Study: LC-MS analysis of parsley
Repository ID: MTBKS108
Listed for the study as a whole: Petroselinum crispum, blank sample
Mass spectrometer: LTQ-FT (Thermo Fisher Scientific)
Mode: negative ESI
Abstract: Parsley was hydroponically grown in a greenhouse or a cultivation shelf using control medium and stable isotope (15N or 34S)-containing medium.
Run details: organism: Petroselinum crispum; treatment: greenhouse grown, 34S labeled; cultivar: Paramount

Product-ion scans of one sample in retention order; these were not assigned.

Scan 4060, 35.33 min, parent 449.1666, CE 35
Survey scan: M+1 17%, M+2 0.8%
mz_array = np.array([403.2052, 405.2022])
intensity_array = np.array([100, 17])

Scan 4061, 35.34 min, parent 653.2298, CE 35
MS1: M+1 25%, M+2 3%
mz_array = np.array([285.1430, 609.1603, 604.1562, 635.1906, 283.0177, 567.2226, 605.3475])
intensity_array = np.array([100, 20, 18, 10, 7, 4, 3])

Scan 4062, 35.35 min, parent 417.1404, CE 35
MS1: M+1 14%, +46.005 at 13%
mz_array = np.array([311.0640, 241.0873, 293.0914, 151.9882, 285.2355, 149.0468, 221.0136, 255.2863, 250.8838, 160.8939, 399.2884, 143.0245, 174.8490])
intensity_array = np.array([100, 22, 18, 13, 12, 9, 8, 7, 5, 4, 4, 4, 3])

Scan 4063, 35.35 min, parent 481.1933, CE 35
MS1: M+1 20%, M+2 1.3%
mz_array = np.array([463.3029, 319.1453, 421.2285, 305.2413, 335.1552, 160.9899, 445.3482, 363.2676, 435.1813, 174.9608, 364.2076, 349.2635, 391.2221, 157.0436])
intensity_array = np.array([100, 51, 50, 30, 25, 24, 23, 22, 21, 20, 17, 16, 13, 10])

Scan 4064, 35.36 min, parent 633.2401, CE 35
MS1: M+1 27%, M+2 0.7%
mz_array = np.array([285.0964, 615.2173, 589.1149, 601.9683, 545.3607, 573.3279, 587.0534, 499.2801, 504.5725, 597.3867, 470.5700, 417.4673, 623.8552, 553.5266])
intensity_array = np.array([100, 35, 23, 14, 11, 9, 9, 8, 8, 7, 6, 5, 5, 5])

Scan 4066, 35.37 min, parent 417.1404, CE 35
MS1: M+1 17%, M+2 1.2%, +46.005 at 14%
mz_array = np.array([311.0707, 241.1505, 293.1044, 148.9831, 152.0575, 255.1271, 153.0248, 161.0390, 399.2158, 151.0385, 285.1082, 251.0701, 131.0277, 387.1704])
intensity_array = np.array([100, 21, 20, 12, 10, 9, 7, 7, 6, 6, 5, 5, 4, 4])

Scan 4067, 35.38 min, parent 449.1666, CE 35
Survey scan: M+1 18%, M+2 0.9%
mz_array = np.array([403.2118, 405.1026])
intensity_array = np.array([100, 18])

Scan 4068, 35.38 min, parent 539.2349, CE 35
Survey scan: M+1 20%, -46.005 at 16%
mz_array = np.array([493.2429, 377.2298, 417.0671, 521.3104, 215.1340])
intensity_array = np.array([100, 14, 7, 4, 3])

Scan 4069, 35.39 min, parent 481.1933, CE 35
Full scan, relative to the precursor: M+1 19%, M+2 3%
mz_array = np.array([463.2439, 421.3240, 319.1902, 364.3229, 175.0495, 305.1693, 445.1022, 363.3593, 335.1390, 349.3357, 365.2597, 391.2240, 434.2548, 161.0622])
intensity_array = np.array([100, 93, 79, 57, 49, 46, 33, 32, 22, 22, 20, 19, 17, 16])

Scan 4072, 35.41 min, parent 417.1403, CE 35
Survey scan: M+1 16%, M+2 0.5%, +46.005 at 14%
mz_array = np.array([310.9476, 241.1131, 293.1646, 152.0072, 220.8771, 148.9809, 285.2466, 163.0189, 255.2934, 373.2012, 161.0379, 153.0800, 143.0779, 151.1175])
intensity_array = np.array([100, 24, 24, 21, 18, 15, 13, 12, 8, 7, 7, 5, 5, 4])

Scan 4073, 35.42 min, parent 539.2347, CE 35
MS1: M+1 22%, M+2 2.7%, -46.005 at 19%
mz_array = np.array([493.2531, 377.2086, 215.1263, 363.2269, 521.1752, 317.2346, 417.1730])
intensity_array = np.array([100, 21, 9, 8, 7, 5, 3])

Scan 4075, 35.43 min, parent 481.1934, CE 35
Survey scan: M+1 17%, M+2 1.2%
mz_array = np.array([319.2476, 463.2650, 421.1805, 364.1642, 305.1683, 175.0602, 349.1819, 391.2528, 156.9226, 462.3866, 363.2636, 435.1699, 335.1239, 445.3349])
intensity_array = np.array([100, 75, 70, 41, 38, 38, 37, 34, 26, 25, 23, 23, 18, 16])
